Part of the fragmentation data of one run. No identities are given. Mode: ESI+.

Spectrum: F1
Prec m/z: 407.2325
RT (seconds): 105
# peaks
86.0652=10.3,
164.0846=47.9,
165.0875=8.6,
168.0813=8.4,
176.0872=7.6,
194.0977=13.6,
196.1136=18.6,
210.0946=13.3,
212.1102=39.6,
230.0828=19.8,
230.1221=100.0,
231.1235=11.1,
244.1022=11.2,
245.1690=14.1,
248.0983=6.9,
248.1294=11.9,
277.1788=9.2,
323.1851=89.8,
324.1874=16.0,
353.1953=18.1,
371.2087=39.6,
389.2175=12.8
END

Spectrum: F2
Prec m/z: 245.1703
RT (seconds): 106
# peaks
60.0457=2.4,
69.0355=4.9,
84.0121=5.5,
84.0496=1.1,
84.9970=100.0,
85.0334=1.4,
86.0010=3.4,
86.0651=8.1,
88.0086=2.6,
90.0239=9.4,
97.0352=4.0,
98.0671=1.4,
105.0403=1.7,
112.0116=6.2,
126.0648=4.6,
129.0517=1.1,
144.0415=3.6,
144.0782=10.9,
185.1452=4.2,
186.0907=1.7,
187.0757=10.0,
245.1701=86.2
END

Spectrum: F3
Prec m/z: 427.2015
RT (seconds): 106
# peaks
120.0539=15.9,
150.0677=45.9,
166.0643=7.8,
180.0802=11.5,
182.0965=10.7,
198.0743=17.3,
198.0920=23.1,
216.1053=57.5,
217.1087=8.4,
244.0823=12.3,
246.0978=8.2,
264.1088=16.3,
265.1400=9.2,
292.1053=6.9,
297.1491=8.3,
343.1551=100.0,
344.1581=19.7,
345.1657=5.4,
373.1668=19.5,
391.1780=28.5,
392.1814=6.6,
409.1896=5.5
END

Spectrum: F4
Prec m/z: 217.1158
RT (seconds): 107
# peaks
115.0248=1.3,
118.0370=1.9,
127.0076=1.3,
130.0399=3.3,
131.0472=1.3,
142.0405=1.9,
143.0486=2.5,
146.0363=4.2,
159.0454=4.1,
160.0540=2.5,
170.0396=3.3,
172.0412=1.7,
174.0704=6.6,
186.0950=1.1,
187.0663=100.0,
188.0699=11.2,
189.0708=1.0,
202.0912=51.5,
203.0942=5.5,
217.1155=11.8
END

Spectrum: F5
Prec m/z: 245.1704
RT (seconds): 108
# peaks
60.0471=3.9,
69.0363=8.0,
84.0126=6.1,
84.0484=1.7,
84.9970=96.9,
85.0343=1.4,
86.0001=4.7,
86.0650=9.3,
88.0089=3.1,
90.0243=10.7,
97.0354=5.6,
98.0320=1.6,
105.0424=2.2,
112.0113=7.2,
126.0652=5.5,
129.0518=1.5,
144.0405=3.5,
144.0777=9.0,
185.1443=10.1,
186.0941=1.5,
187.0755=7.0,
245.1704=100.0
END

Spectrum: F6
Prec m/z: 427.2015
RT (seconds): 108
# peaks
120.0539=17.7,
150.0677=46.2,
151.0711=7.7,
166.0643=11.5,
180.0809=13.9,
182.0971=11.5,
198.0741=17.8,
198.0928=25.9,
216.1052=63.8,
217.1088=10.9,
244.0808=12.7,
246.0969=7.6,
264.1081=15.0,
265.1392=10.8,
292.1059=7.7,
297.1461=10.3,
343.1551=100.0,
344.1591=21.6,
345.1696=7.1,
373.1663=21.9,
391.1789=25.8,
392.1825=6.7
END

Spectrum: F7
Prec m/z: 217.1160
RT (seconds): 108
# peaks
118.0381=1.2,
130.0403=2.2,
131.0473=2.2,
142.0400=2.1,
146.0360=7.0,
158.0376=1.0,
159.0444=4.9,
160.0522=1.8,
170.0393=2.2,
172.0412=1.6,
174.0697=7.2,
187.0664=100.0,
188.0702=9.3,
202.0912=54.4,
203.0941=5.7,
217.1159=14.7
END

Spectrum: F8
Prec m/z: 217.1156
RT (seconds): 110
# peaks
130.0392=2.2,
142.0415=2.2,
146.0364=4.3,
159.0442=4.0,
159.0686=1.3,
160.0532=2.8,
170.0373=2.9,
172.0405=1.3,
174.0701=6.0,
187.0665=100.0,
188.0690=8.5,
202.0907=53.3,
203.0944=5.1,
217.1154=13.0
END

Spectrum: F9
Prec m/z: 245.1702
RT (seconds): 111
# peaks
60.0464=3.4,
69.0360=6.7,
84.0131=6.0,
84.0493=1.1,
84.9970=54.2,
86.0001=2.2,
86.0652=9.5,
88.0085=2.9,
90.0247=10.5,
97.0350=4.3,
98.0303=1.8,
112.0115=7.5,
120.0535=1.1,
126.0283=1.1,
126.0638=4.2,
144.0415=3.9,
144.0775=5.2,
185.1452=6.4,
186.0931=2.0,
186.1460=1.1,
187.0754=3.3,
245.1701=100.0
END

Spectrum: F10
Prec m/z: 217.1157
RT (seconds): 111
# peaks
130.0401=1.8,
131.0461=1.0,
142.0403=1.5,
143.0462=1.5,
146.0359=3.6,
159.0441=3.7,
160.0527=1.9,
170.0385=2.4,
172.0429=1.2,
174.0699=4.7,
187.0663=100.0,
188.0696=9.6,
202.0907=54.5,
203.0935=5.3,
217.1161=14.0
END

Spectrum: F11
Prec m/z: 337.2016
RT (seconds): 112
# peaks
86.0654=5.3,
110.0425=6.4,
119.0224=7.2,
120.0545=8.0,
123.0181=8.3,
130.0402=7.9,
136.0504=60.6,
137.0542=7.2,
146.0348=3.6,
147.0211=3.6,
156.0515=5.6,
160.0545=4.5,
162.0331=15.5,
165.0323=19.9,
175.0981=3.4,
176.0513=4.4,
182.0601=11.9,
190.0672=18.4,
199.0137=3.5,
232.1194=4.3,
293.1306=5.4,
337.2023=100.0
END

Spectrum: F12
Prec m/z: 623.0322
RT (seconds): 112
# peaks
289.9314=5.0,
331.9434=6.2,
351.9486=5.4,
393.9643=14.9,
413.9711=9.1,
415.9666=11.0,
455.9795=11.0,
457.9777=5.3,
475.9902=15.1,
477.9837=27.1,
540.0038=77.5,
541.0063=9.4,
558.0143=23.1,
559.0161=4.6,
623.0305=100.0
END

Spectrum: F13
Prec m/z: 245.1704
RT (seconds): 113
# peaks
60.0464=3.3,
69.0361=7.1,
84.0129=9.4,
84.0498=1.6,
84.9971=34.8,
86.0014=1.7,
86.0655=8.7,
88.0089=2.5,
90.0242=13.2,
97.0347=3.6,
98.0315=1.3,
112.0116=7.8,
126.0286=1.7,
126.0652=5.4,
144.0414=3.0,
144.0772=3.4,
168.0811=0.9,
185.1451=6.6,
186.0893=1.0,
186.1486=1.1,
187.0753=2.9,
245.1700=100.0
END

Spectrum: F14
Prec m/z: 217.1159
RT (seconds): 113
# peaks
118.0372=1.1,
130.0393=1.3,
142.0403=1.2,
146.0359=5.5,
159.0445=2.8,
159.0685=1.0,
160.0518=1.9,
170.0372=2.8,
172.0415=1.8,
174.0700=4.8,
187.0665=100.0,
188.0693=10.8,
202.0911=58.7,
203.0938=5.8,
217.1157=13.7
END

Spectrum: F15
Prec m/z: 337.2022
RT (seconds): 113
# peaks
110.0434=9.7,
119.0221=8.6,
120.0526=9.6,
123.0173=6.5,
127.0082=4.8,
130.0393=4.7,
136.0511=49.7,
144.0568=4.8,
147.0188=4.0,
160.0531=6.1,
162.0326=16.8,
165.0336=21.7,
170.0373=4.8,
172.0538=4.7,
182.0612=13.0,
185.0755=4.2,
190.0664=21.6,
191.0110=4.2,
232.1157=7.8,
234.0526=6.4,
293.1302=6.8,
337.2021=100.0
END

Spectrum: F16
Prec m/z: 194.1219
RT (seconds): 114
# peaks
72.0474=26.8,
91.0243=10.6,
97.0464=6.8,
107.0208=51.2,
118.0394=5.1,
119.0212=17.0,
122.0368=6.1,
126.0722=5.4,
134.0345=28.1,
135.0396=4.8,
136.0505=76.5,
137.0529=7.6,
146.0359=4.6,
147.0561=9.0,
148.0517=7.1,
151.0630=8.7,
161.0551=5.3,
164.0956=41.8,
172.0543=9.6,
176.0862=100.0,
177.0889=8.2,
190.0654=7.5
END

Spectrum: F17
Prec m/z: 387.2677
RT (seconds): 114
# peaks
72.0483=3.4,
97.0466=12.6,
136.0508=4.4,
150.0794=5.7,
176.0860=29.4,
177.0893=3.5,
188.0525=2.9,
194.1455=3.1,
204.1196=8.8,
206.1463=26.2,
207.1332=4.4,
230.1108=20.9,
232.1220=5.7,
258.1086=100.0,
259.1126=14.9,
300.1952=50.2,
301.1973=10.5,
302.2098=3.3,
328.1911=57.2,
329.1941=11.0,
330.2025=3.6,
387.2683=5.1
END

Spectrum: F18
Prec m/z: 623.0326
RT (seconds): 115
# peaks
269.9249=3.8,
331.9446=6.9,
351.9515=6.2,
393.9632=15.6,
413.9719=12.8,
415.9674=9.3,
455.9820=13.3,
457.9748=4.8,
475.9889=18.0,
477.9853=34.0,
540.0038=81.3,
541.0070=7.9,
558.0152=32.4,
623.0322=100.0
END

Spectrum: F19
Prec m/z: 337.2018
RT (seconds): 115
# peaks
86.0647=4.2,
91.0235=3.0,
95.0302=3.0,
110.0433=4.7,
119.0224=3.6,
120.0547=8.4,
123.0182=7.1,
130.0386=9.1,
136.0508=46.6,
144.0570=3.5,
146.0361=5.1,
147.0220=3.9,
156.0533=3.6,
162.0322=10.5,
164.0866=3.7,
165.0320=20.4,
175.0986=4.3,
182.0615=12.6,
190.0674=10.0,
232.1185=6.2,
234.0542=6.8,
337.2011=100.0
END

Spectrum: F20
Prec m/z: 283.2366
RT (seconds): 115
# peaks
72.0493=11.3,
86.0649=8.5,
97.0344=8.6,
110.0412=5.3,
116.0438=10.6,
120.0535=5.6,
126.0764=81.0,
127.0078=4.8,
127.0783=6.9,
128.0918=6.1,
136.0519=7.1,
146.0016=4.9,
146.0331=4.8,
154.0748=13.5,
164.0947=6.0,
180.9945=4.8,
196.1621=17.7,
199.0103=5.0,
206.1464=4.9,
217.0181=6.2,
224.1585=100.0,
225.1627=13.8
END

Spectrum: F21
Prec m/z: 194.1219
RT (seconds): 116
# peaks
72.0478=26.5,
91.0239=14.0,
97.0462=12.4,
99.0625=5.6,
107.0208=61.6,
108.0244=5.7,
119.0231=15.2,
122.0353=8.3,
126.0722=12.5,
134.0341=26.6,
135.0191=6.7,
136.0505=86.7,
137.0542=6.4,
147.0565=8.8,
148.0528=10.4,
151.0619=8.0,
164.0726=10.0,
164.0957=37.4,
172.0548=11.4,
176.0862=100.0,
177.0902=10.0,
190.0669=11.4
END

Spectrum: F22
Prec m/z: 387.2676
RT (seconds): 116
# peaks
72.0469=3.8,
97.0460=11.7,
136.0506=3.3,
150.0791=5.5,
176.0855=33.8,
177.0900=3.5,
204.1192=10.9,
206.1470=28.1,
207.1310=4.8,
230.1109=18.4,
231.1144=4.2,
232.1201=7.1,
258.1090=100.0,
259.1114=16.0,
260.1196=3.7,
300.1943=55.4,
301.1982=12.1,
302.2065=3.3,
328.1913=62.0,
329.1950=11.9,
330.2024=3.7,
387.2659=5.8
END

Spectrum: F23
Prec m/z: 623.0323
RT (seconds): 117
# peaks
331.9443=7.2,
351.9487=4.0,
353.9477=4.4,
393.9654=13.2,
413.9701=9.7,
415.9658=10.3,
455.9839=13.4,
457.9795=5.1,
475.9902=15.5,
477.9853=23.5,
478.9883=3.8,
540.0043=81.2,
541.0091=8.5,
558.0148=23.9,
623.0325=100.0
END

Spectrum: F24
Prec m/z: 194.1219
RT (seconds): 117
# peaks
72.0477=26.0,
91.0235=10.8,
97.0470=7.8,
99.0628=5.1,
107.0208=47.8,
119.0226=14.5,
122.0336=6.4,
126.0665=9.1,
134.0347=26.7,
135.0202=6.0,
136.0506=80.2,
137.0545=5.7,
147.0574=6.3,
148.0527=8.5,
151.0632=7.7,
164.0720=7.9,
164.0961=36.8,
172.0558=6.0,
176.0863=100.0,
177.0895=6.7,
190.0659=10.0,
194.1223=5.1
END

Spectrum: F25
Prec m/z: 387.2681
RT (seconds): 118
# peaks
97.0457=9.2,
136.0510=3.1,
150.0787=4.4,
176.0863=29.9,
177.0900=3.6,
188.0513=4.7,
194.1453=3.2,
204.1195=10.7,
206.1470=24.9,
207.1312=5.1,
207.1473=4.0,
230.1115=21.5,
231.1145=3.6,
232.1228=5.2,
258.1088=100.0,
259.1126=13.8,
300.1949=51.9,
301.1978=10.9,
328.1908=60.8,
329.1944=10.7,
330.2033=3.7,
387.2675=5.3
END

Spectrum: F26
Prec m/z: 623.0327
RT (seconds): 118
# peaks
331.9432=7.0,
351.9514=6.2,
393.9628=13.0,
413.9685=8.1,
415.9677=9.8,
455.9818=14.2,
475.9896=13.3,
477.9841=24.9,
478.9894=4.2,
540.0041=73.6,
541.0064=8.4,
558.0160=21.2,
623.0321=100.0
END

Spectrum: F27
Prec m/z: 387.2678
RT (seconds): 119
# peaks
97.0462=10.9,
107.0221=3.1,
136.0505=4.3,
140.1190=3.2,
150.0778=4.0,
176.0856=29.8,
177.0889=4.1,
188.0510=3.8,
204.1200=7.2,
206.1466=23.8,
207.1330=4.0,
230.1115=17.9,
231.1152=3.1,
232.1213=5.7,
258.1085=100.0,
259.1126=14.4,
300.1948=52.3,
301.1978=10.7,
328.1909=62.8,
329.1935=11.7,
330.2027=3.5,
387.2659=6.9
END

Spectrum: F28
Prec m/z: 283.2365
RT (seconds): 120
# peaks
72.0468=15.4,
86.0648=10.3,
97.0359=5.5,
99.0600=5.3,
110.0433=8.5,
120.0535=10.5,
126.0757=95.9,
127.0789=6.4,
136.0501=6.6,
154.0737=26.6,
160.0519=4.7,
164.0139=4.1,
165.0748=6.5,
179.0564=4.4,
180.9975=5.1,
196.1626=18.3,
199.0065=5.1,
217.0189=7.1,
224.1582=100.0,
225.1610=11.2,
235.0689=9.1,
236.1615=13.8
END

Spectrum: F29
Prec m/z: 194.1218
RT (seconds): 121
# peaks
72.0473=29.3,
91.0238=13.6,
97.0455=10.2,
107.0204=53.4,
119.0221=10.2,
121.0376=6.0,
122.0353=8.1,
126.0730=11.8,
133.0380=6.5,
134.0344=21.7,
136.0506=70.7,
137.0547=6.4,
146.0365=6.0,
147.0552=7.2,
151.0634=5.9,
164.0729=7.5,
164.0960=39.6,
165.0786=4.6,
172.0527=9.8,
176.0860=100.0,
177.0895=9.1,
190.0677=8.0
END

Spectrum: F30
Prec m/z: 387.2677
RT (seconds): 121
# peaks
97.0460=12.3,
107.0211=3.5,
136.0503=3.6,
138.0766=2.8,
150.0791=3.7,
176.0861=30.0,
177.0892=5.1,
188.0507=3.4,
204.1199=9.7,
206.1468=22.7,
207.1331=5.1,
230.1109=19.4,
232.1221=6.5,
258.1091=100.0,
259.1107=14.3,
300.1946=53.6,
301.1974=8.2,
310.1794=3.6,
328.1910=60.2,
329.1946=11.5,
330.2047=4.1,
387.2688=5.8
END

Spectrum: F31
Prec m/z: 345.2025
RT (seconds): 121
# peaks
86.0653=100.0,
87.0239=16.9,
110.0429=14.1,
116.0429=18.3,
118.0590=18.9,
127.0074=13.3,
127.0606=40.3,
138.0655=14.3,
141.0773=79.7,
152.0481=26.5,
155.0941=59.1,
169.0759=70.4,
173.0728=15.3,
183.0910=30.6,
185.0755=13.3,
186.1027=100.0,
187.0663=15.2,
187.0900=23.9,
200.1198=59.6,
201.1043=27.5,
212.0715=12.7,
217.0191=17.9
END

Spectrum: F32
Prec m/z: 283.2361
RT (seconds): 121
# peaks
70.0298=4.3,
72.0481=16.9,
86.0654=10.5,
97.0350=13.9,
105.0391=4.8,
110.0437=8.9,
120.0532=6.0,
126.0764=95.5,
127.0814=7.0,
143.0947=7.3,
153.0409=4.6,
154.0744=23.5,
176.0874=6.0,
196.1614=18.1,
199.0129=5.5,
206.1466=6.8,
207.1319=5.1,
224.1583=100.0,
225.1615=11.8,
235.0691=21.1,
236.1591=12.1,
281.0805=5.5
END

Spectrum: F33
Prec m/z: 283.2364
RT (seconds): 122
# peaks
70.0322=4.6,
72.0475=9.1,
86.0682=4.1,
97.0354=12.0,
110.0428=4.3,
120.0534=8.7,
126.0762=100.0,
127.0809=6.4,
136.0521=4.2,
137.0851=4.4,
143.0918=6.6,
154.0743=28.4,
160.0510=4.7,
164.0934=4.9,
168.1162=4.5,
181.1010=5.4,
196.1612=12.7,
224.1590=90.9,
225.1621=13.9,
235.0698=12.4,
236.1564=7.2,
281.0847=4.9
END

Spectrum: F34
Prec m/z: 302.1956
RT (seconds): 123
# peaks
70.0315=28.4,
72.0480=22.0,
84.0487=14.6,
86.0657=100.0,
98.0661=11.4,
102.0271=10.9,
110.0452=14.4,
116.0438=60.0,
127.0052=12.2,
130.0387=12.3,
132.0531=19.4,
143.0935=59.4,
144.0568=29.3,
146.0336=19.7,
157.1109=52.8,
158.0948=69.5,
159.0682=35.0,
160.0557=12.3,
170.0405=13.1,
175.0975=13.3,
188.0508=53.3,
255.1097=13.8
END

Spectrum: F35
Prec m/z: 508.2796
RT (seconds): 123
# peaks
86.0660=19.9,
136.0517=21.6,
164.0846=32.7,
193.0403=25.4,
196.1145=24.1,
212.1098=55.0,
213.0696=17.3,
216.1028=17.0,
230.1222=100.0,
271.1140=18.6,
277.1775=72.3,
279.1190=18.6,
305.1735=22.8,
311.1480=42.1,
312.1444=35.7,
322.1302=17.2,
325.2008=30.4,
326.1615=20.3,
423.2163=32.5,
424.2344=35.3,
453.2303=20.2,
454.2491=24.3
END

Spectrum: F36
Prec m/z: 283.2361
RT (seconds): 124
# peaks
70.0295=4.7,
72.0473=20.3,
86.0663=7.3,
97.0350=10.5,
99.0628=4.4,
110.0433=5.9,
116.0446=4.9,
120.0539=9.4,
126.0760=82.7,
127.0076=4.0,
127.0798=7.0,
136.0511=4.0,
143.0921=3.9,
154.0737=30.7,
181.0977=4.1,
185.0782=3.8,
196.1615=25.2,
224.1587=100.0,
225.1613=10.4,
235.0701=13.7,
236.1559=6.0,
281.0811=4.9
END

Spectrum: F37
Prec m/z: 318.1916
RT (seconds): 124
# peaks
72.0471=14.3,
84.0489=7.8,
86.0652=63.2,
110.0431=8.8,
114.0644=10.8,
116.0423=8.4,
120.0530=18.0,
127.0088=7.5,
128.0807=12.2,
130.0390=7.7,
146.0370=8.0,
159.0903=69.3,
160.0523=9.7,
171.0775=9.4,
171.1287=13.3,
173.1069=100.0,
175.0969=9.4,
185.0796=13.0,
187.0860=8.0,
188.0863=8.7,
227.0644=12.1,
299.0894=13.4
END

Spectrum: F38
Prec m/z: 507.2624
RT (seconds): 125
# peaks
86.0646=32.3,
164.0846=31.9,
194.1000=22.3,
194.1216=96.7,
212.1106=71.1,
230.1219=100.0,
231.0822=21.4,
248.1341=24.2,
264.1195=34.7,
277.1780=90.2,
286.1426=30.5,
292.1172=21.3,
295.1173=22.7,
305.1739=22.5,
307.1892=25.0,
311.1494=48.9,
312.1443=23.1,
325.2025=32.1,
326.1604=26.6,
423.2165=23.2,
424.2370=51.5,
454.2495=25.3
END

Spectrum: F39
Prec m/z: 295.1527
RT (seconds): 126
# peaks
86.0649=1.3,
91.0237=15.8,
107.0203=1.7,
109.0354=1.1,
110.0437=1.6,
118.0377=1.9,
119.0220=21.2,
120.0244=1.1,
120.0540=3.3,
121.0389=1.8,
127.0081=1.3,
136.0505=100.0,
137.0537=6.3,
230.1204=1.1
END

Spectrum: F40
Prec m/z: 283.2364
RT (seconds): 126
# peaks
72.0475=8.0,
97.0357=11.1,
99.0611=3.5,
110.0443=3.6,
116.0431=6.3,
120.0532=8.7,
126.0763=82.5,
127.0088=2.7,
127.0783=5.5,
128.0930=3.4,
136.0445=3.0,
143.0933=4.6,
146.0383=2.7,
154.0754=27.2,
164.0941=3.3,
174.0686=2.7,
196.1606=20.6,
197.1612=2.8,
224.1586=100.0,
225.1613=11.1,
235.0715=4.7,
236.1596=3.6
END

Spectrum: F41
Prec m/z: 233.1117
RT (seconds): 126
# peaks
86.0640=3.0,
110.0434=3.4,
115.0265=7.5,
127.0087=2.3,
132.0553=6.1,
133.0370=2.4,
142.0411=12.5,
143.0299=4.1,
158.0385=2.0,
159.0437=2.2,
160.0527=31.8,
161.0385=2.7,
161.0557=2.9,
170.0384=100.0,
171.0407=12.4,
172.0520=3.2,
174.0704=4.2,
188.0512=27.9,
188.0863=2.5,
189.0528=2.7,
194.1086=2.0,
208.1269=4.7
END

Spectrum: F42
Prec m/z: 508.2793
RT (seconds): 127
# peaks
86.0651=18.4,
164.0848=35.9,
165.0434=18.2,
194.0973=35.6,
212.1104=54.6,
223.0540=19.0,
230.1223=100.0,
231.0808=19.0,
248.1357=28.1,
264.1195=24.2,
271.1144=26.4,
277.1776=69.7,
292.1175=22.9,
305.1743=24.0,
307.1904=28.4,
309.1326=20.3,
311.1494=28.8,
312.1455=33.9,
325.2002=20.9,
423.2183=24.9,
424.2373=33.7,
454.2499=19.1
END

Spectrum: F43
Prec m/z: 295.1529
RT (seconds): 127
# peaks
86.0651=2.4,
91.0237=17.0,
92.0273=1.7,
107.0211=1.3,
109.0384=1.0,
110.0428=1.4,
118.0383=1.6,
119.0221=22.4,
120.0241=1.6,
120.0544=2.6,
121.0379=1.8,
136.0507=100.0,
137.0535=7.8,
180.0450=1.0,
185.0768=1.3
END

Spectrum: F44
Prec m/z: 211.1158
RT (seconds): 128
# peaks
72.0468=18.0,
91.0229=44.6,
95.0288=20.9,
97.0461=37.4,
103.0235=20.9,
105.0413=46.0,
107.0207=60.3,
117.0424=26.7,
119.0236=19.2,
126.0764=64.6,
130.0392=20.5,
134.0347=66.6,
137.0343=55.4,
142.0416=22.3,
146.0364=31.9,
150.0314=67.2,
160.0540=32.2,
171.0356=39.7,
174.0325=35.0,
176.0864=100.0,
187.0337=23.0,
203.0982=34.6
END

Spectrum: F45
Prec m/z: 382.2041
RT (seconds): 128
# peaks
70.0312=1.3,
86.0651=3.0,
110.0428=5.4,
120.0546=1.9,
127.0083=1.9,
136.0504=2.0,
146.0378=1.3,
156.0547=1.7,
159.0458=3.0,
160.0529=2.0,
173.1063=1.7,
174.0701=100.0,
175.0742=11.2,
178.1133=1.3,
185.0768=1.5,
186.0861=1.3,
202.0899=1.3,
217.1155=23.3,
218.1186=2.5,
221.0873=1.6,
223.1382=3.1,
258.1084=1.6
END

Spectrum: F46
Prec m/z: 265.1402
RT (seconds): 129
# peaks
70.0312=3.6,
72.0474=31.7,
84.9966=9.6,
86.0663=3.0,
103.0253=6.5,
105.0065=2.6,
110.0419=2.3,
116.0431=11.4,
120.0536=100.0,
121.0570=9.7,
127.0061=1.9,
136.0372=2.4,
137.0363=3.8,
146.0383=2.6,
149.0363=2.9,
166.0641=13.9,
168.0365=1.9,
185.0748=2.0,
186.0328=4.1,
207.0458=1.8,
222.0723=2.1,
251.1132=4.1
END

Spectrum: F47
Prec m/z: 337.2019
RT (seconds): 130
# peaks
86.0647=3.8,
107.0192=2.7,
110.0435=3.7,
119.0224=4.2,
120.0544=13.1,
123.0176=6.1,
130.0391=3.4,
136.0508=53.4,
137.0545=5.7,
146.0359=4.0,
147.0202=4.2,
162.0320=14.9,
165.0327=17.6,
166.0368=3.5,
176.0496=2.6,
182.0605=14.1,
190.0666=11.8,
208.0440=2.6,
232.1181=4.3,
234.0540=5.1,
293.1324=2.7,
337.2018=100.0
END

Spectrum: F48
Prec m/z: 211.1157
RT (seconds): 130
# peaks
91.0239=43.5,
97.0459=31.1,
99.0614=19.4,
103.0264=32.7,
105.0409=31.9,
107.0207=74.1,
121.0011=23.0,
126.0772=41.0,
131.0236=25.0,
134.0349=62.3,
137.0335=63.0,
142.0405=22.9,
144.0213=19.6,
146.0351=28.5,
150.0316=83.3,
151.0359=21.8,
160.0527=31.6,
162.0306=33.7,
171.0329=22.8,
174.0330=18.7,
176.0854=100.0,
203.0995=72.3
END

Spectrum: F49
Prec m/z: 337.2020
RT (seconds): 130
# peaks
86.0647=3.2,
110.0432=5.8,
119.0222=5.7,
120.0539=10.3,
123.0175=5.8,
129.0761=2.5,
130.0393=4.8,
134.0338=2.8,
136.0509=58.8,
137.0524=4.5,
147.0200=4.3,
162.0327=17.1,
165.0326=22.1,
174.0720=2.4,
176.0508=2.4,
182.0612=13.0,
185.0771=2.9,
190.0678=15.5,
232.1166=7.3,
234.0531=6.2,
250.1288=3.3,
337.2016=100.0
END

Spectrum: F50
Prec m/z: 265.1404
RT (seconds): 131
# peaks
70.0310=8.0,
72.0471=9.6,
84.0142=2.8,
84.0494=3.3,
84.9965=16.7,
99.0624=5.8,
103.0249=13.1,
105.0058=5.3,
105.0401=2.7,
116.0434=15.3,
120.0538=100.0,
121.0572=11.8,
127.0066=3.2,
130.0373=2.8,
131.0242=3.7,
136.0352=2.8,
137.0339=7.1,
146.0348=3.7,
166.0648=8.6,
186.0346=7.8,
207.0479=4.2,
251.1160=4.9
END

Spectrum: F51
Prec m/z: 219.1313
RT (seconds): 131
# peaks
115.0269=3.9,
117.0409=2.9,
118.0384=2.3,
130.0395=11.2,
131.0470=14.1,
132.0532=2.5,
142.0412=4.2,
143.0490=17.4,
144.0554=3.1,
146.0358=5.4,
148.0511=2.9,
158.0366=3.1,
159.0453=52.0,
160.0517=12.4,
170.0391=3.1,
174.0698=100.0,
175.0736=11.5,
187.0667=65.8,
188.0703=8.9,
202.0910=27.5,
203.0942=6.0,
217.1167=4.6
END

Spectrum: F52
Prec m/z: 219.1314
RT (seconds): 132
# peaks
115.0279=2.6,
117.0396=1.9,
118.0376=2.2,
130.0392=13.2,
131.0470=22.0,
132.0522=3.0,
142.0415=5.1,
143.0487=19.5,
144.0558=4.9,
146.0357=4.2,
147.0544=2.4,
158.0377=2.7,
159.0450=63.5,
160.0516=9.5,
170.0394=2.3,
174.0698=100.0,
175.0732=10.1,
187.0661=51.5,
188.0697=8.0,
202.0912=20.1,
203.0940=3.8,
217.1161=4.1
END

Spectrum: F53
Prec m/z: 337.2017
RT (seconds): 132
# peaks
86.0647=4.2,
110.0431=3.4,
119.0218=4.6,
120.0546=6.9,
123.0183=5.5,
130.0394=2.7,
136.0505=56.6,
137.0540=6.3,
147.0201=5.4,
160.0530=3.1,
162.0323=13.9,
165.0324=18.1,
176.0493=2.2,
182.0610=16.3,
183.0621=2.0,
185.0777=2.9,
190.0664=12.5,
208.0411=2.3,
232.1159=6.5,
234.0523=3.8,
250.1292=3.6,
337.2013=100.0
END

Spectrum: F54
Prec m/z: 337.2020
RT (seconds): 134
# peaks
86.0647=2.4,
110.0434=2.6,
119.0229=3.9,
120.0537=2.9,
123.0176=5.1,
127.0062=2.0,
136.0504=51.2,
137.0542=4.2,
147.0199=4.3,
162.0320=13.7,
163.0358=2.0,
165.0325=15.6,
166.0350=2.2,
182.0615=11.2,
190.0662=15.0,
191.0689=2.4,
208.0433=2.1,
232.1168=6.3,
234.0528=4.1,
250.1275=3.0,
293.1295=2.5,
337.2017=100.0
END

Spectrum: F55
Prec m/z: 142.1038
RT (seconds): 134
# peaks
58.0313=4.1,
72.0474=100.0,
84.0147=9.8,
84.0482=6.2,
89.9753=4.9,
97.0358=9.4,
106.0515=10.2,
108.9987=4.6,
115.0251=6.9,
124.0493=9.4,
126.0766=24.5,
127.0804=6.3,
128.0892=4.0
END

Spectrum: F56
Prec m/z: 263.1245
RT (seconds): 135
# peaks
70.0314=4.3,
72.0472=1.6,
84.9970=1.8,
86.0650=3.1,
91.0254=2.0,
103.0253=10.8,
104.0284=1.9,
110.0436=3.6,
116.0435=24.7,
120.0542=100.0,
121.0570=10.2,
122.0444=1.5,
127.0065=1.7,
130.0403=1.9,
137.0349=2.2,
146.0363=3.2,
156.0540=1.6,
158.0374=2.6,
160.0525=4.3,
176.0489=2.1,
186.0341=6.5,
187.0374=1.5
END

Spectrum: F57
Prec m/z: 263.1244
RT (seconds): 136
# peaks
70.0313=8.6,
86.0649=2.8,
91.0236=1.7,
93.0408=1.5,
103.0247=11.1,
107.0191=1.6,
110.0430=2.9,
116.0435=24.7,
120.0537=100.0,
121.0571=8.9,
122.0442=1.9,
129.0773=1.6,
130.0397=1.9,
146.0366=3.5,
156.0562=1.5,
158.0404=2.2,
160.0534=8.0,
176.0507=2.4,
186.0361=3.3,
186.0768=1.8,
198.0716=1.5,
218.0696=1.6
END

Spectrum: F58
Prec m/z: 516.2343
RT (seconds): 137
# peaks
86.0654=2.4,
111.0271=4.5,
127.0064=40.1,
128.0087=3.8,
145.0190=16.6,
169.0778=2.2,
185.0779=4.4,
186.0854=4.8,
187.0898=4.9,
215.0895=2.0,
221.1107=2.8,
233.1018=2.1,
257.0814=2.4,
377.1454=2.4,
395.1552=5.0,
413.1677=17.0,
414.1712=4.3,
429.1624=2.0,
472.2428=100.0,
473.2462=28.3,
474.2453=8.3,
516.2311=2.3
END

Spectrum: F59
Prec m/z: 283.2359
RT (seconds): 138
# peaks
70.0317=2.7,
72.0476=9.5,
86.0650=2.3,
97.0354=7.3,
110.0434=4.5,
120.0541=4.0,
126.0762=87.6,
127.0793=6.2,
128.0932=3.3,
136.0518=2.8,
137.0816=2.1,
154.0744=27.0,
164.0965=2.7,
168.1159=3.0,
176.0857=2.4,
181.1009=2.4,
185.0779=2.2,
196.1621=18.3,
206.1470=3.2,
207.1309=4.7,
224.1584=100.0,
225.1620=11.5
END

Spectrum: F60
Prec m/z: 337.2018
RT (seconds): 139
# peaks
69.0361=1.7,
91.0234=2.1,
97.0351=1.6,
110.0430=1.8,
119.0226=4.9,
123.0175=6.0,
134.0343=2.3,
136.0506=59.0,
137.0540=4.9,
147.0200=4.9,
162.0328=15.0,
165.0323=21.7,
166.0366=1.5,
182.0607=14.6,
183.0638=1.5,
190.0665=15.2,
208.0409=2.3,
232.1165=6.5,
234.0533=6.0,
250.1279=3.0,
293.1309=2.1,
337.2018=100.0
END

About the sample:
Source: Amanita porphyria
Instrument: impact HD
Sample: extract: methanol; setting: wild collected, mushroom festival, rural; material: mushroom fruiting body tissue
Data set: Mount Pisgah Mushrooms 2019 Samples
Repository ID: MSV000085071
